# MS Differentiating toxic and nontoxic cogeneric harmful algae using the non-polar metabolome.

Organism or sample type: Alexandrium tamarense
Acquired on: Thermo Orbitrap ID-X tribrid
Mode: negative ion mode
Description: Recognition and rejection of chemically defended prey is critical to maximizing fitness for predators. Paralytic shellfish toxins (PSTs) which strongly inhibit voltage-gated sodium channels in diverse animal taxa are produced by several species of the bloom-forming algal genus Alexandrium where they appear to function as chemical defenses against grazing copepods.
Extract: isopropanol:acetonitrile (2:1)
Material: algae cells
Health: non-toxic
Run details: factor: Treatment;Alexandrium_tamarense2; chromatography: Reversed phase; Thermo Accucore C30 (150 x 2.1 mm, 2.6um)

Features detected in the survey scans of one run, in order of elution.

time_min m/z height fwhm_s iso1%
5.52 997.693 1.8e5 7 -
5.52 1631.141 1.3e5 3 -
5.52 248.961 1.3e5 4 -
5.52 858.623 1.3e5 4 55
5.52 858.548 1.6e5 4 -
5.52 821.630 1.6e5 10 64
5.54 299.099 3.0e5 8 -
5.54 345.104 2.0e5 7 -
5.54 1609.146 1.5e5 3 75
5.55 720.598 1.6e5 6 -
5.56 694.563 4.5e5 6 44
5.56 1634.161 1.5e5 3 128
5.57 1739.125 1.6e5 3 128
5.58 719.594 3.8e5 5 -
5.58 697.468 2.4e5 4 52
5.58 1036.535 1.3e5 3 -
5.59 1038.545 1.9e5 4 68
5.59 745.599 1.9e5 4 -
5.59 645.495 1.8e5 4 -
5.59 1152.946 1.7e5 3 -
5.59 759.578 1.3e5 4 60
5.60 1153.942 6.1e5 3 77
5.60 691.500 5.3e5 4 39
5.60 789.565 5.0e5 5 36
5.60 585.473 3.5e5 3 -
5.60 757.562 3.3e5 4 48
5.60 1179.941 2.6e5 3 57
5.60 957.683 1.5e5 3 49
5.60 856.608 1.5e5 4 57
5.60 677.572 1.4e5 5 -
5.60 672.534 1.3e5 3 -
5.61 523.511 1.7e5 20 41
5.62 745.610 3.5e5 4 52
5.62 787.594 3.3e5 5 72
5.62 1205.957 1.5e5 2 54
5.62 1724.268 1.3e5 3 77
5.63 1179.959 2.2e5 4 87
5.63 981.524 1.9e5 7 79
5.63 674.503 1.6e5 6 38
5.64 881.652 2.5e5 5 62
5.64 942.660 2.4e5 6 75
5.64 610.541 2.3e5 4 33
5.64 997.693 2.0e5 6 79
5.64 805.620 2.5e5 4 64
5.65 1860.379 3.4e5 4 133
5.65 535.474 3.1e5 6 39
5.65 871.646 1.5e5 8 73
5.66 611.489 7.1e5 4 39
5.66 1121.695 4.9e5 4 69
5.66 809.590 1.8e5 4 44
5.66 998.550 1.8e5 6 71
5.66 991.688 1.3e5 22 -
5.66 1204.978 1.3e5 3 -
5.66 1015.976 1.2e5 6 -
5.67 1205.974 3.3e5 4 69
5.67 691.661 2.4e5 8 45
5.67 1118.500 2.3e5 4 -
5.67 735.687 1.8e5 4 48
5.67 1231.974 1.6e5 5 88
5.67 733.610 1.5e5 5 75
5.67 841.656 1.5e5 7 65
5.67 907.667 1.5e5 3 69
5.67 747.687 1.5e5 6 -
5.67 681.531 1.3e5 7 -
5.68 745.578 5.2e5 3 50
5.68 847.646 3.6e5 4 58
5.68 987.490 2.9e5 4 82
5.68 759.626 2.5e5 4 59
5.68 691.552 1.9e5 4 -
5.68 733.672 1.8e5 23 54
5.68 721.672 1.8e5 9 -
5.68 591.535 1.5e5 13 43
5.68 993.560 1.3e5 4 68
5.69 551.506 2.2e5 8 45
5.70 807.578 6.5e5 3 50
5.70 691.599 5.5e5 5 44
5.70 1006.002 5.0e5 6 61
5.70 737.536 3.8e5 4 53
5.70 751.584 3.2e5 3 56
5.70 515.472 3.2e5 3 33
5.70 708.578 3.1e5 4 36
5.70 703.661 2.5e5 4 48
5.70 705.676 2.2e5 4 62
5.70 781.543 2.0e5 4 67
5.70 661.505 1.5e5 4 -
5.70 1032.018 1.5e5 2 -
5.71 663.629 7.4e5 4 53
5.71 593.487 1.9e5 3 51
5.71 687.520 1.5e5 3 57
5.71 704.516 1.2e5 5 -
5.72 731.528 5.1e5 3 41
5.72 1247.310 3.7e5 3 88
5.72 705.512 3.3e5 5 45
5.72 565.405 2.2e5 3 -
5.72 1490.058 1.9e5 2 99
5.72 1135.735 1.8e5 4 81
5.72 591.404 1.8e5 3 44
5.72 173.435 1.6e5 7 -
5.72 639.477 1.5e5 4 -
5.72 730.531 1.4e5 4 -
